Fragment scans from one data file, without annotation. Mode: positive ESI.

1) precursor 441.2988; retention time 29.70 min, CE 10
mz,intensity
118.9236,16
182.9423,18
265.1386,17
278.1510,20
313.1575,17
336.3248,17
377.9664,21
379.4233,17
396.1628,19
441.2979,999

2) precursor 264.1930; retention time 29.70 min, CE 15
mz,intensity
58.0654,999
264.1934,337

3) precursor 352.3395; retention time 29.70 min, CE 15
mz,intensity
75.0260,71
78.0961,46
93.0365,117
108.1169,41
271.7927,47
311.3124,117
311.8275,64
324.1794,51
329.3234,999
352.3390,677

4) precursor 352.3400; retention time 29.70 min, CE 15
mz,intensity
75.0260,74
93.0366,98
97.1008,53
120.9220,51
123.0692,52
145.1042,62
277.8395,54
311.3129,99
329.3235,999
352.3392,715

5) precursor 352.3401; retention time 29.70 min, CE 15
mz,intensity
72.0278,24
93.0367,87
114.0661,79
154.1448,29
174.1095,42
215.1628,43
218.7532,41
231.2719,47
329.3237,999
352.3402,605

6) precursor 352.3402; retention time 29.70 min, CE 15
mz,intensity
93.0366,108
131.9389,51
178.2275,82
212.0199,43
214.7842,49
230.9672,41
233.9703,49
311.3130,86
329.3237,999
352.3391,581

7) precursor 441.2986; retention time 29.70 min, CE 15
mz,intensity
54.9012,12
56.0757,16
87.1107,12
317.3206,15
317.8748,20
331.9677,10
393.2659,15
399.8296,17
441.2982,999

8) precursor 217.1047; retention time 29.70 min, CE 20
mz,intensity
84.9590,15
114.9710,44
172.9772,8
175.9711,14
176.9717,71
189.0068,9
193.9819,12
194.9432,14
194.9823,65
217.1047,999

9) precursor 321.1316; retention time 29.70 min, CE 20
mz,intensity
98.9844,45
109.9714,23
140.8715,25
148.9134,27
150.1039,26
257.2277,25
277.0972,38
292.8364,40
303.2319,30
321.1317,999

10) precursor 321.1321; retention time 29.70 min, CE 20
mz,intensity
65.8928,20
89.0836,21
104.0209,18
178.2292,29
186.0275,22
274.8549,21
297.0891,19
310.6965,22
310.8476,20
321.1317,999

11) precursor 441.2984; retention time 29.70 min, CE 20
mz,intensity
60.9805,10
189.9484,20
249.8426,12
264.1599,17
315.1565,22
324.3010,11
336.8239,21
366.3493,25
368.9767,22
441.2982,999

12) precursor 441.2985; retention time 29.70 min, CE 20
mz,intensity
54.0256,19
123.9822,19
176.8057,18
246.7846,19
287.0306,18
314.7264,18
391.9867,19
426.3311,18
438.9144,19
441.2985,999

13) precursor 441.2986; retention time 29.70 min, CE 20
mz,intensity
88.0193,11
94.0966,12
100.0364,11
112.9928,11
160.9952,12
178.2256,29
302.7692,11
315.1569,14
373.6608,10
441.2979,999

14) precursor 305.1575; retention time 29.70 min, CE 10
mz,intensity
244.9170,10
259.2421,23
262.9276,12
263.8653,6
276.8792,11
276.8967,20
281.8360,15
281.8757,28
286.9084,8
305.1572,999

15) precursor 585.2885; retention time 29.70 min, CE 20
mz,intensity
178.2294,14
224.1800,5
262.0799,5
389.8116,6
461.4042,6
585.2882,999

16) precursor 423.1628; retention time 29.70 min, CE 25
mz,intensity
423.1625,999

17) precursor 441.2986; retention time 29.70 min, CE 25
mz,intensity
56.0566,30
143.1399,33
189.0465,27
240.2955,30
262.8446,32
263.1378,29
263.9252,29
315.1582,59
373.4582,32
441.2983,999

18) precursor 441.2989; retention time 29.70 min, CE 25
mz,intensity
70.9720,28
128.0351,29
178.2256,31
185.9898,24
188.1810,25
261.7207,26
288.7651,26
315.1576,64
400.4311,26
441.2988,999

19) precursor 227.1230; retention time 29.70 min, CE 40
mz,intensity
72.9372,47
86.0712,29
113.9631,109
114.0656,999
131.9733,40

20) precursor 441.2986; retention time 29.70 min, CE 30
mz,intensity
65.9483,65
75.9824,72
81.9720,53
100.9706,66
196.7943,46
264.7144,45
292.8839,69
315.1575,96
395.3517,68
441.2985,999

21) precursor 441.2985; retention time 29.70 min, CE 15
mz,intensity
441.2982,999

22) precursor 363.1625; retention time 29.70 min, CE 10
mz,intensity
334.8574,11
363.1624,999

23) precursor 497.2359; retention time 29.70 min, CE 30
mz,intensity
184.0726,6
497.2357,999

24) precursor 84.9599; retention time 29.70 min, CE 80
mz,intensity
56.9649,999

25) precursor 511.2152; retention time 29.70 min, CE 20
mz,intensity
511.2149,999

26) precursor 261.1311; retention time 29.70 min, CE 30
mz,intensity
84.9596,33
120.0807,25
189.1217,22
217.1166,29
226.8936,20
236.9905,31
237.9083,24
237.9882,43
255.9189,22
261.1309,999

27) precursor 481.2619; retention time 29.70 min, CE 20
mz,intensity
481.1066,10
481.1691,185
481.2024,18
481.2616,999

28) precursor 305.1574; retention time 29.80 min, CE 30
mz,intensity
95.0856,22
182.1175,21
193.0129,21
220.9056,29
253.8413,30
253.8810,42
259.2424,42
279.9214,25
281.9054,44
305.1573,999

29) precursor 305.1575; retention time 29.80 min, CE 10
mz,intensity
259.2419,24
262.9276,26
263.8644,20
276.8788,23
276.8972,22
277.0073,13
281.8359,15
281.8751,18
286.9086,17
305.1570,999

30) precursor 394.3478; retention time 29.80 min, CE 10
mz,intensity
81.9470,12
174.1298,20
178.2254,34
198.1942,20
199.7977,19
279.8245,21
323.0872,22
394.3475,999

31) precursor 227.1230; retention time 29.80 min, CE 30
mz,intensity
113.9631,101
114.0656,999
131.9733,34

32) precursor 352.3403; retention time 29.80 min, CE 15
mz,intensity
73.0469,24
75.0262,50
91.0577,23
93.0369,100
145.1043,38
183.9284,22
245.2299,23
311.3130,88
329.3239,999
352.3401,649

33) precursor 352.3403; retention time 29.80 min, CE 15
mz,intensity
75.0261,42
93.0367,75
105.0733,37
114.0658,28
145.1047,41
248.9017,29
305.6844,28
311.3146,65
329.3241,999
352.3402,586

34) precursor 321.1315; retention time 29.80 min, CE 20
mz,intensity
51.0330,30
98.9843,73
178.2290,51
257.2263,36
275.2373,36
275.8535,35
277.0964,31
303.2329,38
310.8467,32
321.1318,999

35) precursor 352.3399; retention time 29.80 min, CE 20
mz,intensity
91.0576,275
93.0368,471
105.0730,183
114.0664,296
119.0888,87
145.1044,99
147.1203,93
329.1773,83
329.3235,999
352.3391,190

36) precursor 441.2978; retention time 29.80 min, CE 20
mz,intensity
50.9705,25
57.9114,27
93.0661,26
311.7473,21
336.0029,26
344.7590,22
418.3616,23
421.0723,23
421.9257,23
441.2985,999

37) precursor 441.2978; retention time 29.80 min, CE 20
mz,intensity
54.9675,18
100.0848,18
163.9503,15
178.2284,40
210.0500,17
270.8146,18
336.4030,17
377.3799,17
423.7443,18
441.2985,999

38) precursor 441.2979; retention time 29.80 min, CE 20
mz,intensity
72.0494,21
88.9460,18
97.0859,20
110.9010,19
132.1105,19
152.1979,21
291.0448,20
356.7886,19
410.7510,20
441.2986,999

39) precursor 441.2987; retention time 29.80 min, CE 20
mz,intensity
91.9518,16
147.9138,16
286.2293,15
291.2499,16
310.0934,19
315.1561,19
355.9195,15
407.0835,17
439.7250,15
441.2982,999

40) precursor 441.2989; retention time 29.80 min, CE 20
mz,intensity
151.0733,16
178.2269,40
203.9379,19
218.0107,21
228.9189,18
315.1574,24
330.3461,18
341.8069,17
388.3465,21
441.2984,999

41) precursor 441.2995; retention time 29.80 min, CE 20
mz,intensity
108.1312,19
130.9350,19
145.9138,19
153.0161,25
194.1579,21
235.1312,19
251.2743,20
285.8197,20
353.1895,17
441.2984,999

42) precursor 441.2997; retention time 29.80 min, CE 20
mz,intensity
73.9875,17
147.0003,17
187.9389,19
211.0284,20
288.9495,18
315.1562,33
324.1076,18
353.0386,20
402.2332,18
441.2981,999

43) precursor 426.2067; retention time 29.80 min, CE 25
mz,intensity
130.1112,23
180.1024,999
184.9662,20
192.7671,23
232.9288,20
250.1142,41
305.1869,43
340.1128,24

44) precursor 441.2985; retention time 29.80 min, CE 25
mz,intensity
51.0640,46
178.2133,41
211.8821,40
312.2910,40
313.3874,34
344.2818,40
348.8821,42
371.8589,38
394.3651,38
441.2984,999

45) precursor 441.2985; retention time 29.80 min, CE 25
mz,intensity
90.9648,23
158.8808,23
171.0059,23
258.9919,24
287.8749,24
302.0578,21
315.1567,63
325.3223,21
435.0233,21
441.2982,999

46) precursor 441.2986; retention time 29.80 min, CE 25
mz,intensity
67.0000,14
95.8756,24
98.8800,14
248.1411,21
254.2264,29
285.9179,14
313.1705,23
315.1575,60
401.3389,15
441.2982,999

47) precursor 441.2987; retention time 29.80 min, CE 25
mz,intensity
157.1449,30
198.9465,22
226.1240,27
267.1938,23
333.0351,25
345.8228,22
398.8459,26
433.8231,22
439.7687,23
441.2983,999

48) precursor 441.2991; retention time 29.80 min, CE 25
mz,intensity
72.8794,17
229.9757,28
234.9988,17
315.1547,30
342.2526,28
390.2882,27
397.8391,30
418.4007,34
424.9076,33
441.2982,999

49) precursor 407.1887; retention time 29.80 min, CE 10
mz,intensity
365.7903,6
407.1888,999

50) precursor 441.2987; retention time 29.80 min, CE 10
mz,intensity
441.2982,999

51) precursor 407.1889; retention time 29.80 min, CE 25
mz,intensity
349.1832,51
407.1888,999

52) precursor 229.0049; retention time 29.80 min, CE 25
mz,intensity
115.9822,21
158.9881,999
168.9724,74
182.9991,99
186.9829,159
200.9187,46
201.0098,363
218.9293,83

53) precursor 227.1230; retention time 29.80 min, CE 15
mz,intensity
113.9631,87
114.0655,999
131.9733,25

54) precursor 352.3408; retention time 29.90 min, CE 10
mz,intensity
114.0662,64
154.8199,33
175.8463,28
178.2252,46
203.7646,36
292.1591,32
311.3141,43
318.8570,34
329.3244,408
352.3403,999

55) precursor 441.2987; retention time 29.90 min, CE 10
mz,intensity
113.9810,10
151.9913,11
169.8196,11
173.9919,11
190.1550,10
250.8036,10
292.1291,11
364.2682,10
371.0208,12
441.2984,999

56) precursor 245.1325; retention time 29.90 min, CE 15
mz,intensity
117.0849,22
173.0134,92
186.9688,30
202.8956,26
216.8909,17
216.9792,15
220.9057,30
226.8755,38
227.1219,74
245.1324,999

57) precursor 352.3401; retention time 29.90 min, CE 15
mz,intensity
75.0262,71
91.0574,51
91.0962,46
93.0367,89
102.9476,49
179.0520,40
195.2491,38
311.3133,56
329.3240,999
352.3397,636

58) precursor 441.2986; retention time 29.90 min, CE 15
mz,intensity
74.9258,8
89.1043,12
96.8565,15
156.8314,16
173.1188,15
231.9628,10
290.0782,14
306.3171,18
360.2419,16
441.2983,999

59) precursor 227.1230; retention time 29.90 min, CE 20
mz,intensity
113.9631,53
114.0655,999

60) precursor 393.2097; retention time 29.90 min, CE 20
mz,intensity
133.1666,20
138.8956,9
226.9121,17
285.9124,11
316.1143,17
320.8307,34
338.8422,19
341.3657,18
393.2098,999

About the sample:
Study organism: Homo sapiens
Study: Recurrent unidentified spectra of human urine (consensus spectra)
